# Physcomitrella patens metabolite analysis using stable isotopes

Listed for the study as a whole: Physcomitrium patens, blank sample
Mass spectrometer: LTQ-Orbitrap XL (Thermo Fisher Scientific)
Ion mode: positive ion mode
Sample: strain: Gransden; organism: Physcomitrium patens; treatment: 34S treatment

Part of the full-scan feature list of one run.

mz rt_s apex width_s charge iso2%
309.181 1171 1.3e5 9 - -
302.123 1172 4.2e5 9 1 -
242.102 1172 2.3e5 11 1 -
415.160 1172 1.7e5 11 1 -
260.113 1172 1.5e5 11 - -
367.160 1174 4.5e5 9 1 -
384.187 1174 4.5e5 9 1 -
317.123 1174 3.5e5 9 1 -
885.334 1174 1.7e5 21 1 74
335.135 1174 1.6e5 16 - -
309.108 1174 1.5e5 16 - -
327.119 1174 1.4e5 16 - -
249.061 1176 3.8e5 18 1 -
334.146 1176 3.0e5 7 - -
444.168 1178 6.5e5 11 2 -
404.228 1178 4.6e5 9 1 -
205.649 1178 3.3e5 9 2 -
225.149 1178 3.0e5 9 1 -
700.293 1178 2.5e5 9 1 -
334.149 1178 1.4e5 11 - -
571.746 1178 1.4e5 9 2 -
334.128 1178 1.3e5 7 - -
189.127 1179 7.1e5 9 1 -
741.309 1179 3.3e5 9 1 -
207.138 1179 3.0e5 9 - -
706.246 1179 2.3e5 7 - -
205.097 1179 2.2e5 9 1 -
726.272 1179 1.9e5 9 1 16
188.071 1179 1.5e5 9 - -
333.097 1181 8.0e5 12 1 -
369.118 1181 5.9e5 12 1 -
351.107 1181 3.9e5 12 1 -
571.710 1181 3.4e5 9 2 -
592.225 1181 1.8e5 10 1 -
572.707 1181 1.7e5 10 2 -
274.238 1183 4.0e5 9 - -
387.129 1183 2.3e5 12 1 -
790.277 1183 2.1e5 14 1 -
409.170 1183 1.8e5 9 - -
358.150 1183 1.7e5 12 - -
